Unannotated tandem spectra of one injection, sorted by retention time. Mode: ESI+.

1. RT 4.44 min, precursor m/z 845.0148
172.0566 36
193.0352 32
215.0141 69
293.0941 33
308.0173 33
315.0754 100
363.0878 33
379.0285 42
460.9601 33
464.9658 42
602.5113 41
654.6818 34
807.9970 38
808.0487 33

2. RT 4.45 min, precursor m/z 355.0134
118.0341 17
120.0779 16
122.0183 16
134.0661 18
143.0742 18
164.8923 18
175.0307 40
175.0585 16
222.0559 18
262.0286 38
269.0322 16
311.0256 21
343.6820 16
355.0114 100

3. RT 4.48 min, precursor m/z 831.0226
315.0810 15
444.9860 100
445.9905 21
446.9637 33
450.9973 23
464.9711 37
482.9763 20
542.9724 19
545.5460 17
637.0220 63
637.0851 16
638.0324 19
638.9983 36
639.9987 22

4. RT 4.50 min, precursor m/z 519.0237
203.9957 66
212.9974 40
215.0113 71
230.9852 54
326.0959 52
326.9968 52
328.0005 38
328.1472 38
331.0460 47
335.9945 61
423.0089 100
423.4974 54
424.0099 41
426.0193 39

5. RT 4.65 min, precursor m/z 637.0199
262.0338 49
270.9670 90
299.9846 48
441.9857 53
442.9797 51
444.9841 100
445.0405 68
445.9903 46
446.5435 44
448.9648 48
450.9869 75
455.9883 46
461.9607 61
543.9355 48

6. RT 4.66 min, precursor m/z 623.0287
215.0104 34
236.9966 100
239.9745 30
248.9748 28
272.0872 30
335.9791 49
346.0011 36
409.0058 47
423.0000 43
429.0306 60
430.0220 29
430.9905 32
431.9953 30
432.9944 28

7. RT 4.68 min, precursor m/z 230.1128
47.0142 29
125.0016 34
143.0077 59
147.0955 32
153.0194 60
156.9948 32
158.9970 31
176.0164 79
178.0547 38
179.9981 48
189.0040 71
200.0206 38
212.0112 30
230.1149 100

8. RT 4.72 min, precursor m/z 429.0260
132.9830 58
149.9890 40
168.0633 34
182.9917 40
215.0150 33
235.0865 41
236.9957 100
237.0479 38
239.0635 36
331.0444 54
334.0446 36
341.0074 35
378.7806 38
407.0041 36

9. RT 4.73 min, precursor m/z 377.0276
129.9290 48
185.0012 44
212.1132 44
221.0378 44
239.9850 58
245.0215 79
248.9928 68
281.0716 47
290.0157 100
290.9986 47
291.0277 44
326.9972 80
335.9877 86
374.7204 52

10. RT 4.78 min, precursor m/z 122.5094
59.0037 9
62.1356 74
93.8343 35
101.4605 44
102.9945 100

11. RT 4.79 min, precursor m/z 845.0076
169.8001 44
215.0133 73
293.0953 86
348.9812 48
370.9464 43
460.9527 60
461.9503 48
478.9743 81
503.4357 47
556.0316 52
576.9348 44
619.9577 51
652.9725 66
807.9951 100

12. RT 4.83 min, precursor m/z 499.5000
135.0025 10
175.0196 12
179.9982 15
189.0060 16
212.0086 33
219.1587 10
221.0124 10
296.1534 10
307.0349 10
308.0199 100
309.0144 12
318.9967 13
326.9955 10
423.0101 17

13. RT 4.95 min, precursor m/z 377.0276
155.0110 42
156.9749 39
177.0004 36
187.0516 58
194.0085 37
205.9870 35
212.0129 34
250.9808 39
281.0096 93
290.0185 100
290.9989 37
327.0071 65
331.0331 51
338.9949 33

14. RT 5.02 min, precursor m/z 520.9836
140.9866 88
143.0078 48
215.0211 46
269.0682 47
287.0529 66
329.0853 50
331.0421 69
331.1115 46
346.9550 61
423.0083 100
425.4494 46
427.9878 61
436.0013 49
448.9927 49

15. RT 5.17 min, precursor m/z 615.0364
141.0032 48
185.0608 45
186.9972 49
268.9837 48
302.9747 45
330.9595 45
337.0573 50
410.0229 48
414.3383 45
423.0126 100
426.0648 46
485.8667 44
488.0694 53
526.9536 45

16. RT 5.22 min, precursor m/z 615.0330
124.9928 74
156.0645 41
174.0106 46
215.0141 43
230.9769 58
417.0790 41
421.0295 41
423.0102 100
423.5035 53
430.0018 41
464.4904 49
471.1997 54
527.9649 60
585.5837 46

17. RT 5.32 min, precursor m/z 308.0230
129.0210 48
144.0060 40
176.0125 45
180.0024 42
182.0115 48
189.0037 40
200.0376 40
210.0306 42
212.0088 100
216.0323 39
221.0103 71
251.9362 43
276.0376 41
287.9475 40

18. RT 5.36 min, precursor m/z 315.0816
136.0582 50
137.0527 46
168.9799 50
197.0063 63
205.0322 56
239.9625 54
275.0639 42
276.9159 56
278.9018 65
278.9537 49
285.0396 47
294.9880 86
312.9216 65
315.0831 100

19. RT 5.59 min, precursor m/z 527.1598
173.1698 55
215.0282 51
287.0812 52
335.1183 59
365.1061 75
378.0349 53
379.0215 45
385.0299 59
418.9779 46
419.4828 55
448.9131 45
461.9148 52
485.0041 45
527.1601 100

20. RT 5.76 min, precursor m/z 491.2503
67.0652 22
101.9901 26
201.0632 38
204.9980 23
211.0866 23
222.1599 30
234.9893 24
342.0405 24
352.0379 23
393.6573 24
402.1401 23
407.1050 27
423.3808 23
491.2488 100

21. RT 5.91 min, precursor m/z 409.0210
154.0216 17
204.0591 18
213.0321 23
215.0146 100
229.0313 21
231.8931 15
235.0010 35
271.9328 15
294.7518 16
302.9846 16
347.0224 16
377.1143 20
381.0361 17
391.0009 21

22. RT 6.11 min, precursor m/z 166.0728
97.9589 37
105.0065 32
106.9694 31
118.0061 30
123.0779 33
133.9785 47
140.9843 45
142.9852 33
143.0110 55
144.0583 32
148.0932 34
149.0446 40
151.0674 31
166.0751 100

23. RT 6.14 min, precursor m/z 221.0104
98.9769 100
116.9845 46
135.0313 47
143.0576 49
165.0405 46
174.0341 56
177.9699 49
182.9219 55
189.9946 59
197.0033 49
198.9899 47
202.9956 48
204.0424 50
207.0127 52

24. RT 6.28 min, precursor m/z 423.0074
97.0767 50
133.0483 52
144.9716 44
159.0446 44
167.0829 50
168.9741 43
182.0848 47
231.1463 45
303.0130 48
333.9944 43
336.0945 45
377.9924 43
404.1577 79
423.0094 100

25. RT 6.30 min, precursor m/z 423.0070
127.0040 51
225.0384 53
230.0443 69
235.0353 54
293.1062 46
293.1674 50
334.2818 52
354.1045 58
380.9208 50
390.8380 47
397.1173 52
405.0032 100
409.8865 57
420.1226 49

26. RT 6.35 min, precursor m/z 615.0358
57.9182 50
248.9844 47
316.0892 40
319.0054 64
334.0196 40
334.1359 43
423.0074 100
424.0150 45
424.0500 40
448.0199 39
478.0745 40
505.0302 55
505.5397 44
600.2686 38

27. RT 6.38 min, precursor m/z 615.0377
159.0292 63
186.9898 44
205.0028 44
211.0314 50
231.7992 46
416.9971 52
423.0111 100
432.0528 50
438.9910 44
467.4985 49
488.1213 46
495.5784 44
503.4890 58
615.0310 53

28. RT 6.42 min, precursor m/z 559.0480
45.9015 39
137.0453 73
176.9897 37
189.0783 46
203.0551 39
226.1669 39
329.9688 43
331.0533 41
367.0118 46
368.0187 100
390.8333 39
394.3792 46
423.0131 56
483.0041 40

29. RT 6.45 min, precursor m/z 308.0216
120.9096 12
137.0433 14
144.0201 13
159.0286 20
175.0246 12
190.0056 12
190.9991 12
200.0122 13
212.0068 100
221.0131 37
221.0705 14
239.9916 12
248.9872 20
267.9475 12

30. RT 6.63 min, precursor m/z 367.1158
125.0001 35
139.0003 50
147.0266 35
148.0012 33
162.0222 33
166.0068 59
176.0122 37
191.0127 36
212.0075 100
215.0141 35
229.0918 43
259.0008 41
308.0226 81
349.1003 42

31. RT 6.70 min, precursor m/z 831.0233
110.9688 40
258.9796 38
314.7611 36
444.9879 100
445.9762 50
446.9614 95
451.0173 57
464.9809 42
471.0266 35
544.5292 38
572.9917 35
637.0271 61
639.0036 69
640.6544 37

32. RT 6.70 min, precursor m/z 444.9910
133.9786 35
147.9770 37
160.9989 33
166.0023 33
189.9781 36
253.0698 39
255.0338 46
256.0810 34
266.0369 36
290.0700 35
326.9969 100
328.9978 39
335.9882 49
337.9556 39

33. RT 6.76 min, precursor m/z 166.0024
92.9888 57
98.9717 47
99.0257 60
101.9938 79
111.0011 100
113.9654 47
114.9141 53
115.0053 62
120.0170 60
133.9765 48
134.0524 57
137.0038 59
137.9901 68
140.9836 98

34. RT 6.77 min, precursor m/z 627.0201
238.9686 40
335.9827 54
337.0282 33
338.0986 33
423.0168 32
431.9750 60
432.1092 39
433.9879 46
438.9820 100
441.9738 34
531.0046 56
531.0973 38
534.6500 35
615.0370 38

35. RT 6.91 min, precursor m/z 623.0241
132.9880 34
193.9729 29
198.9741 22
210.9854 18
236.9964 100
333.0389 21
334.9825 96
335.9790 27
409.0229 43
427.9924 26
429.0276 24
430.4950 28
431.9929 20
434.9773 19

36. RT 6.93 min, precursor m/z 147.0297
97.9129 40
101.9980 40
108.0351 31
111.0081 26
113.0078 42
124.9549 22
129.0157 100
140.9818 32

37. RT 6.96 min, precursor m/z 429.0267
129.0196 39
145.0001 31
147.0287 70
175.0277 30
189.9810 31
191.8685 31
216.9849 39
234.9897 75
236.9960 100
248.9812 32
307.6651 30
335.9812 35
363.0098 31
412.1595 29

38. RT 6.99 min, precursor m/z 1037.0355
317.2674 29
460.9513 34
462.9282 30
464.9403 31
478.9655 52
557.4770 39
652.9799 100
654.9809 34
655.4963 33
749.4860 34
754.5244 29
845.0142 63
847.0677 47
905.0706 33

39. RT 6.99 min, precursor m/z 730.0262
354.9796 63
363.9758 91
364.0092 42
365.9941 44
435.4948 41
435.9804 42
441.0604 45
441.9797 55
442.0223 56
450.9829 60
537.1038 58
537.9931 100
538.4996 56
538.9915 61

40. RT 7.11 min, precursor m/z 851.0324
274.9451 65
375.1790 45
420.9538 50
464.9682 45
465.0107 60
466.9687 74
468.9480 46
472.1184 46
565.4554 82
567.0627 45
568.9583 47
658.9918 54
659.9860 56
808.0200 100

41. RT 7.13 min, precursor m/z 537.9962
186.9893 29
221.0113 18
226.9810 19
230.0408 20
230.9880 28
242.9636 20
248.9892 28
300.0294 19
343.0537 25
345.0744 29
349.0295 23
423.0080 100
441.9752 26
460.9612 22

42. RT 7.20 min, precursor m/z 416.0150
175.0227 53
180.0690 33
196.0222 33
203.0495 32
203.7670 36
215.0158 100
217.9889 39
239.9870 33
266.0111 35
320.0064 56
320.0124 38
326.9911 34
335.9976 36
354.9688 38

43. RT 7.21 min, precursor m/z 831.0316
206.1925 38
320.9830 36
421.0802 38
444.9926 100
445.0659 42
446.9702 46
464.9746 46
545.4751 41
558.0124 38
637.0120 46
638.0142 54
638.0906 60
638.9903 63
640.9930 40

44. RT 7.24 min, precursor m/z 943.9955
215.0132 34
397.4495 43
417.1234 34
465.0302 40
471.0699 34
481.4671 36
493.9822 37
547.4752 35
556.9605 35
564.9195 35
594.9504 39
638.1055 36
651.5364 34
943.9913 100

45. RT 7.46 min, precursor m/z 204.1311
122.0051 60
125.0260 59
132.9884 55
142.0888 54
150.9964 100
164.9678 58
166.9506 73
171.9991 60
174.0103 61
177.0054 52
178.0758 53
179.9968 71
183.9990 52
204.1297 54

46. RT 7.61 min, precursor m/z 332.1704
102.0742 73
164.9892 69
236.0752 73
241.9590 77
248.3004 81
256.0840 72
271.0612 70
281.8921 67
285.0146 90
298.0381 100
298.8248 77
303.0399 75
318.9409 72
324.1394 73

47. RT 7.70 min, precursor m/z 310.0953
111.1051 43
154.0589 71
171.0801 51
174.9930 53
191.0075 46
191.0734 44
229.0800 49
231.0162 46
257.0482 56
268.9185 44
269.7245 44
269.9532 100
285.0899 50
294.9135 56

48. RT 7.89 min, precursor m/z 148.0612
96.0059 63
108.0371 57
110.9751 46
115.9673 46
117.9629 48
126.0264 42
133.9772 100
135.0159 46
135.9966 53
136.0233 50
136.0396 47
142.9897 51
145.0025 51
146.1132 39

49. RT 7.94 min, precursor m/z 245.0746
58.0347 45
113.0340 100
126.1580 40
132.1048 45
134.9424 74
170.0152 40
183.1074 45
198.0623 41
200.9975 40
219.9748 48
223.0556 50
229.1181 47
233.0542 40
243.1173 40

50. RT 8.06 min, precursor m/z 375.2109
137.0411 44
165.0572 45
171.0697 43
183.0001 46
192.9858 53
200.2346 45
212.0643 45
242.0709 45
284.9658 47
285.1807 60
287.0171 49
311.9843 47
318.8600 50
373.1292 100

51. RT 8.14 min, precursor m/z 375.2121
105.0386 49
181.9603 43
182.0804 53
182.0850 69
215.0803 49
215.9415 43
231.1581 43
288.9603 46
315.1211 55
316.0890 54
321.1075 52
329.9044 43
332.1323 45
354.8920 100

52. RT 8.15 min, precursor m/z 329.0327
107.0391 37
158.9315 41
187.0107 100
195.1406 41
201.0257 38
212.9249 40
235.0805 38
236.0663 39
241.0212 38
242.0861 40
264.0461 40
282.0460 38
312.1314 48
327.1385 41

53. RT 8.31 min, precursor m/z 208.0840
126.9724 85
133.0161 71
138.9634 67
139.0830 71
141.0267 66
142.0818 66
150.9818 83
156.9754 69
162.0489 89
164.0662 71
168.9281 71
168.9845 66
181.0629 67
184.9645 100

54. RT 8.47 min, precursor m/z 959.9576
113.1051 42
405.0652 39
487.2876 37
661.9368 60
698.9575 31
713.5048 46
714.4825 60
776.0539 37
817.7112 30
828.9168 55
851.6901 34
866.7101 29
958.0045 28
959.9718 100

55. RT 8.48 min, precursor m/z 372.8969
146.1325 33
216.9449 29
227.9377 29
232.9696 29
239.9500 32
240.8873 29
276.9666 33
289.0450 29
308.9674 32
335.9520 35
349.9255 31
352.8851 30
354.8846 100
356.3000 30

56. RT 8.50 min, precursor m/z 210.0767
124.9728 87
127.9489 72
129.1008 100
132.1095 51
133.9800 52
143.9955 48
168.9875 66
169.0418 55
172.9697 48
182.9864 51
184.9633 47
185.0364 60
185.9924 47
193.9785 47

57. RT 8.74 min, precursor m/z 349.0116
109.9261 49
139.8296 47
156.9732 100
174.9962 48
181.9603 47
225.9336 47
229.0406 53
239.9776 44
260.9469 50
271.9307 77
290.0576 48
303.0402 46
319.0525 49
338.3871 45

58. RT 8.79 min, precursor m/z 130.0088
86.0054 54
107.0555 49
110.0052 79
110.9730 52
113.0521 65
117.0037 89
118.0038 100
119.9994 54
130.0083 54

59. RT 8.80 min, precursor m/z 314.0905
175.0900 41
179.0318 36
231.1095 36
236.0661 37
238.1267 38
250.9898 38
266.0854 36
274.9282 39
275.0305 42
276.9099 100
277.9061 36
283.9558 36
294.9178 64
305.6903 41

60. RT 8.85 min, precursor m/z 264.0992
110.9751 62
114.0608 62
143.0267 73
156.9773 100
212.0090 73
212.0438 72
213.9155 62
220.9620 62
236.1121 81
241.0014 67
244.9338 90
245.0839 84
245.9283 80
262.1287 69

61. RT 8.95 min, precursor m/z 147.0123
97.9583 100
98.9943 38
107.9654 36
108.9797 33
112.9911 33
115.0527 33
115.9708 68
124.0078 41
124.9726 43
128.9858 52
133.9809 38
138.0069 70
138.9753 36
147.0141 73

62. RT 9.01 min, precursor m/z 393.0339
101.0263 45
156.9807 98
174.9884 61
193.0086 58
212.0610 37
235.1261 40
242.0210 38
275.0067 100
293.0186 49
301.6881 37
312.9749 37
326.0612 35
344.9624 37
347.2003 36

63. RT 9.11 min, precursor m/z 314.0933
127.9693 36
159.0446 43
161.9870 36
212.1049 36
223.0768 33
225.0651 41
229.0049 34
230.9257 40
263.9313 37
270.0252 35
274.9618 35
276.9060 60
294.9201 100
295.9212 38

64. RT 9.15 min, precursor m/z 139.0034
108.0041 69
116.0572 73
116.9888 100
122.9581 66
123.0485 81
123.9767 42
129.0285 68
133.9833 97
134.9402 69
137.0503 79

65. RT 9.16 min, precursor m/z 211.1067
88.9531 29
106.9610 33
111.0443 30
115.9667 46
124.9715 91
133.9788 94
134.0639 30
134.9748 30
136.0952 33
142.9836 100
143.9986 35
144.9642 33
163.9643 33
209.1295 31

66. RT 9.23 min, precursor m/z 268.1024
136.0600 100
152.0760 53
177.0533 55
179.0513 54
180.9463 57
210.0795 55
219.0049 62
219.1383 53
229.9807 62
230.0915 54
247.9500 55
248.0565 56
251.1067 64
264.9032 61

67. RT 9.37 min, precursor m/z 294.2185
134.0593 40
166.8104 42
197.0871 42
206.1148 82
207.1168 52
234.9465 43
234.9678 46
241.0694 50
246.9834 48
276.1471 90
276.9118 76
277.1417 41
277.1903 53
294.2158 100

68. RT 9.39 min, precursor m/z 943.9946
195.0768 22
299.0694 27
339.1194 24
594.5240 30
678.8959 29
683.5096 37
781.0920 23
790.3834 24
796.4212 24
804.7141 23
815.9896 28
839.7551 26
875.9608 31
943.9997 100

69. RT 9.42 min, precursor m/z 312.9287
147.0834 41
211.0818 42
219.0851 41
220.1430 44
235.0811 40
258.9023 100
259.0392 41
276.9051 82
278.8967 50
294.9174 66
294.9403 55
294.9607 42
301.8921 41
303.9893 41

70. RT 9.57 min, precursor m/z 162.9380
74.0702 47
97.9629 50
106.9619 60
113.9951 41
115.9679 100
118.0667 56
124.9761 46
127.9385 79
132.0016 45
132.9405 45
133.9758 88
134.9426 54
136.9340 46
142.9841 43

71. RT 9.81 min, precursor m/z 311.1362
154.9161 45
194.9098 39
202.9641 41
214.0577 37
245.7627 43
258.8908 37
260.9177 42
267.9503 39
276.9021 89
278.9352 37
286.9725 42
293.0814 44
294.9161 100
294.9709 53

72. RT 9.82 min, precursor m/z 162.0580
97.9590 28
98.9742 29
106.9606 75
115.9694 100
117.0187 25
121.1566 26
124.9778 54
125.0215 28
125.9860 25
132.9196 25
133.9790 79
142.9784 64
149.0018 26
160.1179 29

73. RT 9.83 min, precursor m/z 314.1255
144.0223 28
222.9813 43
223.9830 29
233.7773 26
258.0767 27
258.8983 39
270.9370 34
276.0140 28
276.9079 27
294.9179 100
295.9173 36
296.1053 32
296.9114 31
312.2120 28

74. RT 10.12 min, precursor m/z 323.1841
127.0880 50
163.0262 52
183.0489 48
187.0407 48
207.0758 47
224.0369 51
242.8963 49
246.1779 47
264.1302 100
267.1345 47
284.9791 55
296.0134 50
312.0684 79
323.1824 50

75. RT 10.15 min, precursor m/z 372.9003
148.1683 53
194.0673 51
196.1058 50
258.0164 45
259.1131 50
292.1262 45
314.9590 54
318.9415 44
324.1830 46
329.9619 98
337.8719 49
345.0072 45
354.8854 100
356.0938 43

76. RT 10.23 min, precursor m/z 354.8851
104.0768 49
167.0286 50
178.9924 50
254.9462 44
267.9537 100
287.0299 44
287.2186 50
291.1206 46
293.0508 48
310.0024 53
311.0326 47
311.8888 50
337.0349 48
345.0398 49

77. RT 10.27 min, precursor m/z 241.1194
99.9559 74
136.0394 74
141.9964 92
152.9599 100
161.1072 80
169.9918 77
179.0510 85
180.0155 97
182.9164 76
182.9917 85
202.0503 92
204.1075 77
220.0603 88
230.9223 77

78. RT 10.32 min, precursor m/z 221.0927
136.9270 45
144.9834 47
166.0512 37
170.0335 48
172.0411 45
173.0153 42
174.1077 37
182.9892 77
183.0403 47
198.9647 100
199.0012 40
205.0549 39
209.0405 41
219.1442 38

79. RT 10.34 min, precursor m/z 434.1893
117.0706 27
127.0800 29
169.0947 63
177.0348 26
240.1780 43
292.0616 29
328.3961 28
331.9369 28
343.0193 26
351.0089 27
352.9002 29
369.0267 30
415.8469 30
434.1911 100

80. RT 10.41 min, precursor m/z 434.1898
92.9773 54
107.0413 46
127.0823 100
159.0681 45
182.1108 45
267.0046 55
285.3351 52
332.0059 45
342.3605 47
368.8826 48
376.4358 45
378.8649 51
396.8515 55
434.1921 57

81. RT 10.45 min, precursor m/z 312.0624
98.0587 29
144.1109 30
213.1225 34
218.0625 29
245.8911 30
273.9694 33
275.1069 35
276.9057 37
279.1286 32
288.0488 34
294.9156 100
299.8954 29
302.0791 37
305.1350 28

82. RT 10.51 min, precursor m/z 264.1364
129.0602 28
136.0612 100
136.9921 28
169.0082 24
173.0806 23
203.0240 23
207.0098 27
216.0087 23
216.9469 32
219.0352 31
225.0111 30
226.9253 23
244.9352 80
247.9374 41

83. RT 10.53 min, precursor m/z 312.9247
184.9472 35
189.1323 36
221.9466 36
256.0622 36
258.0916 41
258.8935 44
269.0391 37
276.9060 72
277.9062 43
290.9116 36
290.9583 37
294.9194 100
303.9342 37
312.9263 61

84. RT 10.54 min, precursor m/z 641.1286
182.9946 36
249.0283 34
387.9810 34
451.3891 37
464.8725 38
466.9105 34
471.2299 38
527.0632 41
542.8467 35
543.5882 45
550.1633 37
568.3372 37
623.1350 37
641.1222 100

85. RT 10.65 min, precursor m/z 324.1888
127.0861 41
195.1130 34
200.9470 30
228.0462 30
233.1154 35
238.1451 49
264.1349 100
264.1691 39
267.9281 31
271.9235 34
279.0255 31
306.9750 34
313.0950 34
322.1226 44

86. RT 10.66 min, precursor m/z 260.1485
115.9694 56
133.9801 52
134.9471 45
143.9485 57
168.0643 50
182.0033 48
183.9965 50
198.9281 97
206.0383 46
214.1075 89
222.1094 45
236.0083 56
236.9624 48
244.9358 100

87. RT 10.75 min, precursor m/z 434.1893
142.0368 13
156.1216 13
169.1018 20
181.8934 12
194.0893 13
196.1085 12
226.1550 12
264.0980 19
306.0350 14
332.8540 12
372.8947 16
394.4308 13
424.4614 14
434.1846 100

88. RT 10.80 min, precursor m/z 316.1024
105.0325 59
170.0152 48
189.9260 44
194.2471 43
231.0228 40
232.0144 45
250.0426 48
250.8892 44
251.9170 40
277.9080 45
287.0537 45
296.9181 100
309.0336 41
314.1985 44

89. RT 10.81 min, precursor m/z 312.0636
224.9991 34
251.0530 30
258.8996 43
260.8981 31
261.1204 28
269.1139 28
276.9040 83
277.9065 32
290.9048 29
294.9221 100
297.9389 27
300.9151 32
301.0669 32
310.1006 33

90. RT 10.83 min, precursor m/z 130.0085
113.9631 84
116.9263 72
118.9301 100
121.0303 100
127.0484 74

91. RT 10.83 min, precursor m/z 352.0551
182.1319 40
206.0523 39
230.9443 40
271.9099 38
279.0881 39
281.1715 42
284.0663 38
294.9192 40
297.8906 44
298.9142 40
307.6996 44
327.0457 40
329.8835 100
346.3264 43

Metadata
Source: Mus musculus
Instrument: maXis
Run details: material: feces
Data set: Autism MIA mouse model 20140808
Accession: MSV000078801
